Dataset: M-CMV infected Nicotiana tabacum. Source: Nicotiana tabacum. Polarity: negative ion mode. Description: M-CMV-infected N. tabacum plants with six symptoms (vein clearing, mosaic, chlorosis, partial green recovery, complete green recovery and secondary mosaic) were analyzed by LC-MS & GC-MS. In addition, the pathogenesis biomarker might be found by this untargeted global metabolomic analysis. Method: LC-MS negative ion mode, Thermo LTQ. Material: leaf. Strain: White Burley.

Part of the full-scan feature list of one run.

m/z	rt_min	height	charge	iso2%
426.0	0.68	7.1e3	-	-
377.4	0.68	6.7e3	-	-
409.0	0.68	6.6e3	-	-
395.2	0.68	6.4e3	-	-
629.1	0.68	6.4e3	-	-
111.1	0.68	5.8e3	-	-
116.2	0.68	5.8e3	-	-
319.0	0.68	5.8e3	-	-
344.0	0.68	5.6e3	-	-
590.1	0.68	5.5e3	-	-
566.1	0.68	5.0e3	-	-
392.1	0.68	5.0e3	-	-
613.1	0.68	4.8e3	-	-
543.9	0.68	4.6e3	-	-
304.1	0.68	4.5e3	-	-
585.2	0.68	4.3e3	-	-
776.7	0.68	4.2e3	-	-
497.0	0.68	4.0e3	-	-
83.0	0.68	4.0e3	-	-
345.2	0.68	3.5e3	-	-
558.2	0.68	3.4e3	-	-
766.9	0.68	2.9e3	-	-
380.1	0.68	2.6e3	-	-
523.1	0.68	2.3e3	-	-
354.2	0.69	7.2e3	-	-
113.1	0.69	7.2e3	-	-
435.1	0.69	6.6e3	1	-
353.1	0.69	6.2e3	-	-
307.2	0.69	6.2e3	-	-
174.2	0.69	6.0e3	-	-
427.1	0.69	5.7e3	-	-
148.1	0.69	5.1e3	-	-
631.0	0.69	4.9e3	-	-
628.1	0.69	4.3e3	-	-
433.9	0.69	4.1e3	-	-
390.1	0.69	4.1e3	-	-
605.3	0.69	3.9e3	-	-
621.1	0.69	3.9e3	-	-
348.3	0.69	3.7e3	-	-
391.0	0.69	3.6e3	-	-
308.1	0.69	3.4e3	-	-
521.1	0.69	3.3e3	-	-
527.2	0.69	3.1e3	-	-
568.2	0.69	3.1e3	-	-
501.2	0.69	3.0e3	-	-
606.2	0.69	3.0e3	-	-
563.9	0.69	2.6e3	-	-
312.2	0.69	2.5e3	-	-
643.8	0.69	2.5e3	-	-
525.2	0.69	2.4e3	-	-
788.3	0.69	2.4e3	-	-
574.9	0.69	2.1e3	-	-
469.0	0.69	7.2e3	-	-
428.0	0.69	6.5e3	-	-
569.2	0.69	3.9e3	-	-
491.1	0.69	3.8e3	-	-
561.5	0.69	3.5e3	-	-
486.0	0.69	3.0e3	-	-
85.1	0.69	1.6e3	-	-
382.0	0.70	6.2e3	-	-
281.1	0.70	5.9e3	-	-
278.3	0.70	5.7e3	-	-
321.1	0.70	5.4e3	-	-
723.1	0.70	4.1e3	-	-
351.1	0.70	3.7e3	-	-
599.9	0.70	3.1e3	-	-
626.9	0.70	2.9e3	-	-
274.2	0.70	2.3e3	-	-
443.0	0.70	2.2e3	-	-
739.4	0.70	1.3e3	-	-
337.1	0.71	7.1e3	-	-
221.0	0.71	3.0e3	-	-
266.0	0.71	2.2e3	-	-
464.3	0.71	2.1e3	-	-
532.2	0.71	1.8e3	-	-
661.1	0.71	1.5e3	-	-
201.0	0.72	6.5e3	-	-
90.1	0.72	6.2e3	-	-
256.9	0.72	5.6e3	-	-
150.1	0.72	5.3e3	-	-
236.9	0.72	5.0e3	-	-
440.2	0.72	3.8e3	-	-
127.1	0.72	3.3e3	-	-
465.8	0.72	2.9e3	-	-
339.0	0.72	2.8e3	-	-
540.9	0.72	2.6e3	-	-
214.2	0.72	2.6e3	-	-
200.3	0.72	2.6e3	-	-
502.0	0.72	2.5e3	-	-
141.1	0.72	2.4e3	-	-
483.0	0.72	2.4e3	-	-
663.3	0.72	2.4e3	-	-
202.0	0.72	2.4e3	-	-
361.8	0.72	2.2e3	-	-
303.0	0.72	2.1e3	-	-
258.0	0.72	2.0e3	-	-
430.1	0.72	1.8e3	-	-
722.0	0.72	1.4e3	-	-
120.1	0.73	6.7e3	-	-
212.1	0.73	6.0e3	-	-
